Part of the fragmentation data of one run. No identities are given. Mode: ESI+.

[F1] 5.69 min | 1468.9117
416.2122: 100, 1468.9294: 49, 248.1223: 30, 270.1449: 24, 417.2216: 21, 440.2092: 16, 288.1486: 16, 437.1826: 11, 416.1604: 10, 120.0821: 10

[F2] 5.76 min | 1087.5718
288.1577: 100, 136.0730: 76, 120.0779: 72, 169.0941: 50, 440.2123: 44, 416.2171: 38, 289.1573: 34, 270.1336: 24, 129.0997: 24, 141.0997: 21

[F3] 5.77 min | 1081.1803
416.2096: 100, 248.1226: 56, 136.0748: 54, 440.2093: 42, 120.0791: 37, 288.1504: 34, 129.1022: 32, 270.1454: 28, 398.1967: 27, 417.2144: 22

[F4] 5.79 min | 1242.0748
288.1533: 100, 416.2162: 47, 169.0963: 27, 440.2077: 24, 248.1225: 24, 120.0798: 24, 136.0755: 22, 270.1466: 20, 129.1023: 19, 289.1565: 13

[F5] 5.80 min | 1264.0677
416.2156: 100, 440.2222: 38, 248.1213: 34, 136.0735: 18, 120.0766: 17, 288.1552: 15, 270.1467: 13, 417.2199: 13, 230.1126: 13, 287.1329: 10

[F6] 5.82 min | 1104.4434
416.2108: 100, 120.0803: 62, 248.1246: 52, 136.0736: 44, 270.1437: 25, 129.0993: 24, 398.2067: 24, 147.0747: 22, 440.2151: 18, 417.2206: 17

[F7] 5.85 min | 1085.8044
288.1567: 100, 120.0788: 66, 416.2175: 57, 136.0739: 51, 169.0959: 36, 248.1232: 36, 270.1449: 25, 440.2175: 19, 216.1003: 17, 383.2005: 17

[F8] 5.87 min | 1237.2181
416.2114: 100, 288.1560: 62, 120.0787: 42, 136.0773: 34, 248.1283: 33, 270.1458: 25, 230.1143: 25, 169.0968: 24, 440.2120: 22, 129.1013: 17

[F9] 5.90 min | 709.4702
709.4666: 100, 184.0737: 15, 299.1281: 3

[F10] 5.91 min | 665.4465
665.4426: 100, 120.0803: 6, 337.1022: 6, 213.0798: 5, 302.1198: 4, 244.1287: 4, 213.0019: 3, 339.2168: 3, 270.1346: 3, 161.1259: 3

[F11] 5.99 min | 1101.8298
416.2138: 100, 248.1252: 48, 136.0759: 32, 120.0791: 27, 147.0770: 23, 230.1134: 20, 440.2135: 20, 129.1014: 19, 398.2044: 18, 270.1456: 15

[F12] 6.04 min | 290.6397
184.0722: 100, 198.9665: 48, 216.9794: 41, 104.1024: 29, 190.9648: 25, 124.9982: 24, 228.9725: 23, 112.9906: 19, 136.9279: 19, 240.0933: 16

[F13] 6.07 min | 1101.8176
416.2128: 100, 120.0783: 70, 136.0744: 64, 248.1229: 61, 270.1430: 35, 169.0939: 34, 417.2147: 28, 219.1484: 26, 147.0753: 26, 440.2167: 23

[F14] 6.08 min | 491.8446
184.0723: 100, 489.3417: 33, 490.3394: 16, 185.0779: 4, 86.0957: 4, 234.0178: 3, 341.2326: 3, 224.9981: 2, 124.9960: 2, 133.0835: 2

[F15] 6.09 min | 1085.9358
136.0739: 100, 120.0793: 92, 288.1564: 81, 416.2179: 80, 248.1244: 53, 129.0997: 33, 440.2165: 32, 201.1246: 29, 169.0931: 27, 147.0768: 25

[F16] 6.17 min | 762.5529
184.0721: 100, 159.1362: 17, 145.1211: 13, 104.1082: 10, 101.0964: 9, 203.1624: 6, 147.1033: 6, 186.0801: 5, 204.1627: 5, 129.1071: 5

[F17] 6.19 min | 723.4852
723.4805: 100, 184.0702: 16, 361.2676: 6, 120.0795: 3, 266.2858: 3, 362.2788: 3, 102.0500: 2, 103.0558: 2, 105.0697: 2, 133.0812: 2

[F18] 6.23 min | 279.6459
184.0719: 100, 124.9962: 45, 181.0205: 24, 190.9593: 21, 216.9751: 19, 172.9492: 19, 98.9813: 16, 198.9643: 15, 240.0980: 13, 149.0124: 11

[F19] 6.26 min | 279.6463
184.0717: 100, 124.9965: 55, 104.1057: 51, 216.9769: 32, 172.9496: 28, 190.9577: 27, 136.9274: 26, 240.0994: 23, 86.0931: 23, 180.9537: 20

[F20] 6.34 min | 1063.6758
520.3393: 100, 544.3392: 94, 184.0720: 44, 545.3425: 26, 521.3428: 26, 104.1056: 22, 1063.6735: 21, 542.3219: 8, 502.3293: 5, 546.3455: 5

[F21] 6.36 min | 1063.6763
520.3401: 100, 544.3405: 96, 184.0724: 56, 542.3226: 35, 104.1057: 32, 545.3446: 28, 521.3450: 27, 483.2484: 17, 1063.6730: 13, 543.3254: 11

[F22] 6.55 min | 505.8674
184.0723: 100, 104.1070: 41, 459.2447: 21, 313.2726: 15, 133.0846: 13, 145.1221: 10, 146.9803: 10, 103.0751: 10, 496.3356: 9, 185.0763: 8

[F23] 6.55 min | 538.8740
104.1060: 100, 478.3260: 29, 184.0748: 27, 240.1006: 16, 216.9809: 14, 499.2127: 13, 528.3439: 11, 345.2068: 9, 363.2951: 8, 133.0838: 8

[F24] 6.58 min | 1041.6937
496.3411: 100, 546.3572: 96, 184.0719: 45, 547.3606: 26, 497.3448: 24, 104.1056: 23, 1041.6959: 17, 478.3307: 5, 548.3632: 5, 528.3447: 5

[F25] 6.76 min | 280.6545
184.0708: 100, 216.9782: 53, 149.0201: 52, 104.1052: 41, 190.9627: 36, 136.9297: 27, 198.9648: 24, 154.9410: 24, 172.9511: 22, 162.9462: 20

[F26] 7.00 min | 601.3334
341.3045: 100, 184.0727: 63, 342.3059: 25, 155.0100: 20, 98.9817: 11, 173.0190: 9, 299.1389: 9, 95.0848: 7, 335.0662: 7, 599.3812: 7

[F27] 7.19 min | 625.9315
623.0357: 100, 624.0408: 35, 622.0364: 20, 541.0200: 10, 540.0016: 9, 621.9697: 8, 456.9956: 8, 478.9904: 7, 623.9520: 7, 133.0843: 6

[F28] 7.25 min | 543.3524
487.2802: 100, 104.1068: 53, 341.3046: 27, 146.9813: 21, 506.3628: 15, 184.0748: 10, 488.2853: 6, 216.9783: 4, 342.3068: 4, 477.2279: 3

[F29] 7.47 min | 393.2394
184.0716: 100, 264.2708: 24, 155.0083: 23, 262.2486: 16, 98.9852: 13, 124.9978: 10, 185.0754: 10, 236.2381: 10, 337.2152: 8, 236.2083: 6

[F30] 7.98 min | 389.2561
184.0709: 100, 216.9763: 13, 264.2615: 12, 198.9664: 11, 180.9591: 7, 224.0311: 6, 147.1226: 6, 179.0345: 5, 206.0611: 5, 216.9511: 5

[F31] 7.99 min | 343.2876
184.0721: 100, 264.2664: 47, 124.9978: 16, 265.2717: 11, 86.0936: 5, 185.0730: 5, 256.2645: 4, 98.9845: 3, 186.0717: 2

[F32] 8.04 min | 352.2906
184.0722: 100, 264.2671: 57, 124.9984: 17, 265.2694: 12, 185.0766: 7, 98.9836: 4, 86.0947: 3

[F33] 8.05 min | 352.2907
184.0718: 100, 264.2672: 56, 124.9982: 18, 265.2711: 11, 185.0753: 6, 86.0952: 5, 98.9812: 3, 256.2622: 2

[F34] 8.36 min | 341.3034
184.0730: 100, 264.2693: 30, 124.9979: 25, 262.2539: 11, 256.2627: 7, 265.2732: 6, 185.0781: 5, 82.0658: 4, 236.2402: 4, 143.0028: 4

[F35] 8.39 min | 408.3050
184.0728: 100, 264.2692: 34, 262.2522: 18, 124.9965: 11, 265.2745: 7, 185.0784: 5, 91.0542: 4, 250.1754: 4, 232.0626: 3, 109.1019: 2

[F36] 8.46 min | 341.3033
184.0712: 100, 264.2666: 28, 124.9994: 20, 262.2510: 16, 236.2368: 10, 265.2682: 7, 323.1222: 6, 98.9824: 6, 105.0673: 5, 341.3017: 5

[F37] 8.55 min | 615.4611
615.4620: 100, 184.0707: 14, 337.2397: 8, 613.4484: 7, 147.1011: 5, 103.0731: 5, 264.2707: 4, 599.4620: 4, 133.0877: 4, 279.2289: 4

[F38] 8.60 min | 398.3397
184.0718: 100, 124.9984: 25, 264.2648: 22, 250.2515: 13, 262.2510: 13, 185.0728: 12, 133.9733: 7, 191.0303: 6, 273.0136: 6, 258.0018: 5

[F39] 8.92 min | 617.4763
617.4760: 100, 337.2329: 20, 339.2492: 13, 184.0736: 7, 335.2120: 7, 539.9965: 5, 338.2318: 5, 540.0272: 5, 615.4584: 4, 264.2736: 4

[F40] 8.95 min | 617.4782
617.4796: 100, 337.2353: 39, 339.2506: 29, 539.9890: 10, 335.2179: 9, 338.2378: 8, 615.4651: 8, 340.2541: 7, 264.2717: 6, 478.0024: 6

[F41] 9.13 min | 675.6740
338.3388: 100, 184.0706: 58, 321.3119: 31, 339.3419: 22, 303.3001: 22, 135.1139: 9, 149.1281: 7, 111.1142: 7, 322.3132: 5, 114.0887: 5

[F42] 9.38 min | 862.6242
264.2668: 100, 520.5080: 56, 184.0712: 42, 282.2777: 18, 265.2704: 17, 521.5123: 15, 502.4979: 9, 133.0858: 9, 252.2689: 7, 503.4938: 7

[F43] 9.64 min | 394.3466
394.3465: 100, 134.0952: 23, 184.0736: 7, 323.2580: 4, 322.2515: 2, 264.2660: 2, 135.0912: 1, 262.2475: 1, 106.0615: 1, 203.0234: 1

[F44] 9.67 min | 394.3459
394.3460: 100, 184.0711: 25, 134.0968: 10, 264.2692: 5, 149.0182: 3, 262.2571: 3, 323.2635: 3, 236.2386: 3, 322.2513: 3, 125.0025: 3

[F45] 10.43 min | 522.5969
522.6001: 100, 264.2639: 5, 298.3247: 5

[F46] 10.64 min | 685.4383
685.4372: 100, 685.3378: 5, 685.2576: 1

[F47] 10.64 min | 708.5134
551.3307: 100, 495.2660: 83, 607.3898: 73, 663.4575: 46, 552.3323: 33, 608.3960: 31, 664.4670: 25, 496.2759: 21, 439.2028: 14, 640.5066: 13

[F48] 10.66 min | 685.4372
685.4373: 100, 496.2751: 1

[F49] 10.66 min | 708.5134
551.3284: 100, 607.3941: 93, 495.2648: 91, 663.4566: 43, 552.3311: 39, 608.3969: 38, 496.2693: 29, 664.4557: 22, 439.2000: 20, 609.4001: 13

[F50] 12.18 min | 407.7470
184.0724: 100, 163.0139: 75, 189.0045: 53, 124.9973: 37, 181.0235: 29, 174.9893: 28, 335.1633: 27, 185.0091: 27, 170.9950: 20, 191.0015: 19

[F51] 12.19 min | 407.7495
184.0732: 100, 163.0149: 83, 124.9987: 47, 189.0057: 43, 335.1659: 28, 191.0018: 26, 174.9899: 25, 185.0109: 24, 140.9840: 20, 181.0273: 19

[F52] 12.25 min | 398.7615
337.2047: 100, 319.1934: 37, 163.0142: 23, 338.2080: 16, 331.2116: 14, 184.0706: 12, 124.9980: 10, 313.2017: 8, 133.9697: 8, 320.1983: 8

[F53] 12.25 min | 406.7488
335.1662: 100, 184.0723: 91, 163.0140: 64, 333.1485: 52, 124.9983: 47, 331.1357: 29, 181.0262: 26, 336.1694: 22, 189.0048: 18, 256.0026: 14

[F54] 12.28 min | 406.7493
335.1653: 100, 184.0711: 83, 163.0147: 65, 333.1504: 59, 336.1696: 39, 331.1318: 28, 124.9955: 27, 334.1559: 27, 86.0953: 25, 237.9944: 18

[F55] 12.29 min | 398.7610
337.2043: 100, 319.1928: 42, 115.9580: 20, 338.2081: 20, 133.9690: 18, 163.0140: 16, 124.9968: 14, 184.0726: 11, 216.9767: 9, 313.2032: 9

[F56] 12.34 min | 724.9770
701.9590: 100, 703.9576: 41, 683.9470: 26, 711.9542: 20, 681.9542: 16, 702.9631: 15, 713.9509: 9, 685.9458: 8, 602.0197: 7, 582.0106: 6

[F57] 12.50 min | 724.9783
701.9634: 100, 703.9659: 41, 711.9576: 22, 683.9507: 20, 681.9579: 18, 702.9611: 16, 582.0189: 12, 685.9503: 11, 713.9599: 10, 602.0286: 8

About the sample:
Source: Homo sapiens
MS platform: maXis
This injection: material: plasma
Data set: S aureus infection biomarkers
Keywords: GNPS, Metabolomics, plasma, human
MassIVE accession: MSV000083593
